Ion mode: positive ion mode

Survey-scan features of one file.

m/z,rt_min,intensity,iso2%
537.526,16.11,1.6e1,-
732.735,16.11,1.5e1,-
523.506,16.11,1.4e1,-
570.599,16.11,1.4e1,-
592.575,16.12,3.8e1,-
610.628,16.12,2.5e1,-
664.681,16.12,2.3e1,-
674.668,16.12,2.3e1,-
534.510,16.12,1.8e1,-
185.119,16.12,7.1e0,-
552.547,16.12,3.9e1,-
580.586,16.12,3.3e1,-
339.347,16.12,2.2e1,-
522.498,16.12,2.1e1,-
611.640,16.12,1.2e1,-
170.097,16.12,9.7e0,-
624.645,16.13,3.6e1,-
140.998,16.13,3.2e1,-
678.696,16.13,2.2e1,-
672.638,16.13,1.7e1,-
510.509,16.14,2.4e1,-
284.911,16.15,2.4e1,-
587.536,16.15,1.1e1,-
575.424,16.15,1.1e1,-
147.940,16.15,8.9e0,-
685.643,16.15,7.1e0,-
622.631,16.16,4.0e1,-
620.613,16.16,3.9e1,-
538.529,16.16,3.0e1,-
600.541,16.16,2.0e1,-
591.587,16.16,1.9e1,-
927.253,16.16,1.4e1,-
616.575,16.17,2.7e1,-
223.994,16.17,2.4e1,-
115.964,16.17,1.3e1,-
716.702,16.17,1.3e1,-
675.695,16.17,9.1e0,-
146.981,16.18,3.7e1,-
642.594,16.18,1.7e1,-
443.331,16.18,1.5e1,-
525.537,16.18,1.4e1,-
102.092,16.18,1.2e1,-
665.681,16.18,1.1e1,-
355.287,16.18,1.0e1,-
618.593,16.18,2.8e1,-
666.691,16.18,1.6e1,-
453.789,16.18,1.6e1,-
498.518,16.18,1.5e1,-
730.731,16.18,1.2e1,-
138.977,16.18,1.1e1,-
101.968,16.18,5.1e0,-
652.669,16.19,2.4e1,-
581.568,16.19,2.0e1,-
542.588,16.19,9.1e0,-
608.609,16.20,3.7e1,-
590.566,16.20,3.4e1,-
596.616,16.20,2.7e1,-
660.646,16.20,2.4e1,-
659.623,16.20,1.2e1,-
702.704,16.20,1.1e1,-
182.191,16.21,3.0e1,-
339.347,16.21,2.2e1,-
602.560,16.22,3.2e1,-
170.103,16.22,1.5e1,-
136.026,16.22,1.4e1,-
377.336,16.22,6.1e0,-
564.542,16.23,3.7e1,-
632.611,16.23,3.6e1,-
273.172,16.23,3.0e1,-
593.582,16.23,2.6e1,-
582.586,16.23,2.3e1,-
567.568,16.23,2.2e1,-
500.518,16.23,6.1e0,-
591.566,16.24,2.2e1,-
539.541,16.24,1.9e1,-
690.670,16.24,2.1e1,-
628.591,16.24,2.1e1,-
676.657,16.24,1.9e1,-
110.021,16.24,1.5e1,-
173.086,16.24,6.1e0,-
520.496,16.25,2.0e1,-
142.989,16.25,1.2e1,-
603.581,16.25,1.2e1,-
149.024,16.25,1.1e1,-
112.086,16.25,1.1e1,-
100.071,16.25,4.1e0,-
590.567,16.26,3.4e1,-
512.526,16.26,2.1e1,-
112.516,16.26,1.9e1,-
678.701,16.26,1.7e1,-
604.582,16.27,3.4e1,-
616.587,16.28,3.1e1,-
630.609,16.28,2.3e1,-
551.535,16.28,2.0e1,-
531.404,16.28,1.3e1,-
659.618,16.28,1.1e1,-
570.463,16.28,1.1e1,-
140.994,16.29,3.8e1,-
243.889,16.29,3.5e1,-
536.521,16.29,3.3e1,-
595.602,16.29,2.4e1,-
607.591,16.29,2.2e1,-
215.133,16.29,1.7e1,-
228.202,16.29,1.1e1,-
103.959,16.30,2.9e1,-
618.589,16.30,2.8e1,-
554.573,16.30,2.4e1,-
577.547,16.30,2.2e1,-
581.593,16.30,1.9e1,-
511.505,16.30,9.1e0,-
716.690,16.30,6.9e0,-
520.505,16.31,1.7e1,-
507.474,16.31,8.1e0,-
182.966,16.32,2.7e1,-
540.551,16.32,2.2e1,-
484.489,16.32,1.2e1,-
384.339,16.32,8.5e0,-
124.082,16.32,5.1e0,-
140.998,16.33,2.7e1,-
579.564,16.33,2.6e1,-
560.511,16.33,1.9e1,-
644.610,16.33,1.7e1,-
331.201,16.33,1.2e1,-
284.916,16.34,2.0e1,-
586.533,16.34,1.5e1,-
927.242,16.34,1.2e1,-
593.587,16.35,2.5e1,-
522.509,16.35,2.3e1,-
182.193,16.35,2.1e1,-
508.486,16.35,1.4e1,-
668.628,16.35,1.3e1,-
259.149,16.35,6.8e0,-
592.574,16.35,3.8e1,-
562.530,16.35,2.8e1,-
223.993,16.35,2.1e1,-
542.569,16.35,1.0e1,-
139.990,16.36,3.6e1,-
580.586,16.36,3.6e1,-
540.563,16.36,2.1e1,-
493.447,16.36,9.1e0,-
199.178,16.36,7.1e0,-
659.643,16.36,6.1e0,-
184.984,16.37,3.9e1,-
620.623,16.37,3.5e1,-
638.657,16.37,2.8e1,-
609.609,16.37,2.1e1,-
601.563,16.37,1.3e1,-
146.982,16.38,3.9e1,-
182.977,16.38,2.9e1,-
406.330,16.38,2.4e1,-
556.599,16.38,1.5e1,-
286.919,16.38,6.9e0,-
588.555,16.39,2.1e1,-
496.484,16.39,1.7e1,-
551.531,16.39,1.7e1,-
129.984,16.39,9.1e0,-
598.531,16.39,9.1e0,-
604.577,16.41,3.6e1,-
603.566,16.41,1.8e1,-
215.127,16.41,1.5e1,-
141.960,16.41,1.4e1,-
149.027,16.41,1.0e1,-
622.628,16.41,3.6e1,-
624.201,16.41,3.1e1,-
593.570,16.41,2.5e1,-
186.986,16.41,2.2e1,-
111.520,16.41,2.1e1,-
512.532,16.41,1.6e1,-
686.663,16.41,1.2e1,-
124.088,16.41,1.0e1,-
607.591,16.42,2.3e1,-
510.506,16.42,2.1e1,-
359.255,16.42,1.0e1,-
612.190,16.43,3.6e1,-
662.672,16.43,2.0e1,-
614.583,16.43,1.9e1,-
570.607,16.43,1.4e1,-
102.092,16.43,1.3e1,-
568.580,16.44,2.6e1,-
688.669,16.44,2.5e1,-
702.704,16.44,7.1e0,-
594.593,16.45,3.7e1,-
646.633,16.45,2.5e1,-
141.001,16.45,2.2e1,-
523.508,16.45,1.4e1,-
927.218,16.45,1.1e1,-
613.180,16.46,2.1e1,-
630.591,16.46,2.0e1,-
610.633,16.46,2.0e1,-
217.105,16.46,1.7e1,-
624.212,16.47,2.5e1,-
549.512,16.47,2.0e1,-
149.932,16.47,1.2e1,-
129.991,16.47,1.1e1,-
503.419,16.47,7.5e0,-
564.557,16.47,3.6e1,-
552.546,16.47,3.3e1,-
413.261,16.47,1.8e1,-
586.524,16.47,1.6e1,-
136.027,16.47,1.3e1,-
